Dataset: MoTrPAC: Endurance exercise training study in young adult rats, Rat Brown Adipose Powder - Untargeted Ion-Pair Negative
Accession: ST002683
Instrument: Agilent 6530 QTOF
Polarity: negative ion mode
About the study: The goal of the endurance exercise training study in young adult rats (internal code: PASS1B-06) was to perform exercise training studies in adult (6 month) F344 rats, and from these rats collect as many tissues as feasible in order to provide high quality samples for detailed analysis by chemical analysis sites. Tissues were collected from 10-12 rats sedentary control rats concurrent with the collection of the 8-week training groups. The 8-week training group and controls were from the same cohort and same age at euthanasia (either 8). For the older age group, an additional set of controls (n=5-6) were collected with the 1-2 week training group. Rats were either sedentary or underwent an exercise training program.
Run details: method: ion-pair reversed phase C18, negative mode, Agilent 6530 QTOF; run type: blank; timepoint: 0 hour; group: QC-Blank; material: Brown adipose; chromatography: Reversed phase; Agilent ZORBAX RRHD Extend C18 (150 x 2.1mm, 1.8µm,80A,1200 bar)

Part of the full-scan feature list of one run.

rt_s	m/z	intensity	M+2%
373	402.895	1.8e3	-
373	212.946	1.6e3	-
373	666.933	1.5e3	-
373	470.901	1.4e3	-
373	532.974	1.4e3	-
373	444.978	1.3e3	-
373	670.979	1.3e3	-
374	574.963	3.3e3	-
374	658.931	2.6e3	-
374	374.929	2.5e3	-
374	594.917	2.3e3	-
374	500.951	2.2e3	-
374	343.031	1.9e3	-
374	478.879	1.9e3	-
374	467.017	1.9e3	-
374	418.953	1.8e3	-
374	220.996	1.7e3	-
374	682.950	1.7e3	-
374	526.958	1.7e3	-
374	680.841	1.4e3	-
374	656.965	1.4e3	-
374	194.959	1.4e3	-
374	420.935	1.4e3	-
374	449.002	1.4e3	-
374	570.884	1.3e3	-
374	678.869	1.3e3	-
375	218.007	3.6e3	-
375	558.948	3.4e3	-
375	582.963	3.2e3	-
375	276.941	2.7e3	-
375	618.911	2.4e3	-
375	394.960	2.0e3	-
375	682.937	1.9e3	-
375	581.990	1.8e3	-
375	402.975	1.7e3	-
375	564.961	1.7e3	-
375	742.911	1.6e3	-
375	716.915	1.6e3	-
375	520.951	1.6e3	-
375	470.910	1.5e3	-
375	446.968	1.4e3	-
375	432.953	1.4e3	-
375	484.899	1.3e3	-
376	628.991	3.5e3	-
376	582.953	3.1e3	-
376	616.932	2.9e3	-
376	618.920	2.8e3	-
376	484.973	2.8e3	-
376	700.925	2.5e3	-
376	662.989	2.5e3	-
376	669.006	2.1e3	-
376	698.931	2.1e3	-
376	588.977	2.0e3	-
376	370.925	1.8e3	-
376	642.927	1.8e3	-
376	481.987	1.8e3	-
376	514.955	1.8e3	-
376	364.965	1.6e3	-
376	556.880	1.5e3	-
376	426.950	1.4e3	-
376	646.962	1.3e3	-
376	198.932	1.3e3	-
377	424.000	4.3e3	-
377	436.948	3.7e3	-
377	429.015	3.2e3	-
377	604.971	3.1e3	-
377	158.940	2.9e3	-
377	576.930	2.6e3	-
377	510.936	2.5e3	-
377	265.042	2.4e3	-
377	438.963	2.2e3	-
377	282.959	2.0e3	-
377	540.919	1.9e3	-
377	710.994	1.8e3	-
377	674.944	1.7e3	-
377	532.916	1.7e3	-
377	702.904	1.6e3	-
377	535.924	1.4e3	-
377	445.012	1.4e3	-
377	684.919	1.3e3	-
378	216.854	4.4e3	-
378	664.961	2.6e3	-
378	592.933	2.1e3	-
378	517.958	1.9e3	-
378	578.911	1.8e3	-
378	746.962	1.8e3	-
378	718.909	1.8e3	-
378	425.033	1.6e3	-
380	614.005	3.3e3	-
380	508.990	2.0e3	-
381	209.971	3.6e3	-
381	447.969	3.1e3	-
381	502.972	2.7e3	-
381	462.126	2.5e3	-
381	535.070	2.4e3	-
381	420.966	2.2e3	-
381	519.048	2.1e3	-
381	531.024	2.1e3	-
381	453.008	2.0e3	-
381	411.021	2.0e3	-
381	647.027	1.8e3	-
381	444.945	1.7e3	-
381	473.979	1.7e3	-
381	614.981	1.5e3	-
382	455.982	4.2e3	-
382	555.080	4.1e3	-
382	477.061	3.9e3	-
382	604.061	3.9e3	-
382	242.991	3.6e3	-
382	237.988	3.5e3	-
382	89.025	3.4e3	-
382	562.075	3.4e3	-
382	324.995	3.4e3	-
382	465.022	3.2e3	-
382	408.014	2.8e3	-
382	577.041	2.7e3	-
382	362.904	2.2e3	-
382	441.037	2.1e3	-
382	451.056	2.0e3	-
382	436.022	2.0e3	-
382	566.002	1.9e3	-
382	325.030	1.5e3	-
382	404.946	1.4e3	-
383	344.982	4.3e3	-
383	438.022	4.2e3	-
383	362.038	4.2e3	-
383	496.034	4.1e3	-
383	519.108	4.1e3	-
383	149.993	3.9e3	-
383	493.025	3.8e3	-
383	460.005	3.6e3	-
383	490.016	3.3e3	-
383	535.990	3.1e3	-
383	598.046	2.9e3	-
383	245.968	2.9e3	-
383	380.033	2.8e3	-
383	432.004	2.7e3	-
383	569.012	2.6e3	-
383	568.029	2.4e3	-
383	474.051	2.4e3	-
383	329.016	2.3e3	-
383	552.068	2.2e3	-
383	190.002	2.2e3	-
383	368.054	2.2e3	-
383	247.013	2.1e3	-
383	495.019	2.0e3	-
383	486.026	2.0e3	-
383	458.007	1.9e3	-
383	413.974	1.8e3	-
383	617.995	1.7e3	-
383	588.988	1.6e3	-
383	544.035	1.6e3	-
383	230.869	1.5e3	-
383	568.089	1.4e3	-
384	529.052	3.7e3	-
384	565.022	3.6e3	-
384	405.003	3.5e3	-
384	435.014	3.3e3	-
384	231.953	3.1e3	-
384	653.043	2.6e3	-
384	248.076	2.5e3	-
384	613.031	2.3e3	-
384	174.957	2.3e3	-
384	319.990	2.3e3	-
384	498.012	2.0e3	-
384	292.008	2.0e3	-
384	477.927	1.8e3	-
384	204.968	1.5e3	-
385	449.999	3.9e3	-
385	489.955	3.4e3	-
385	373.978	3.1e3	-
385	256.040	2.9e3	-
385	620.024	2.8e3	-
385	367.997	2.6e3	-
385	529.969	2.5e3	-
385	365.964	2.4e3	-
385	571.956	2.0e3	-
385	133.052	1.7e3	-
385	171.027	1.6e3	-
385	549.973	1.6e3	-
385	368.972	1.4e3	-
385	371.004	1.3e3	-
386	502.050	2.3e3	-
386	539.015	1.9e3	-
386	424.991	1.6e3	-
386	601.956	1.4e3	-
386	497.031	1.4e3	-
387	368.153	4.0e3	-
387	450.972	1.7e3	-
387	493.937	1.3e3	-
388	476.141	3.7e3	-
388	452.927	2.0e3	-
388	301.006	1.4e3	-
389	517.959	2.3e3	-
389	235.979	2.1e3	-
389	276.941	1.7e3	-
389	612.900	1.6e3	-
389	620.905	1.4e3	-
390	562.973	3.0e3	-
390	467.023	2.3e3	-
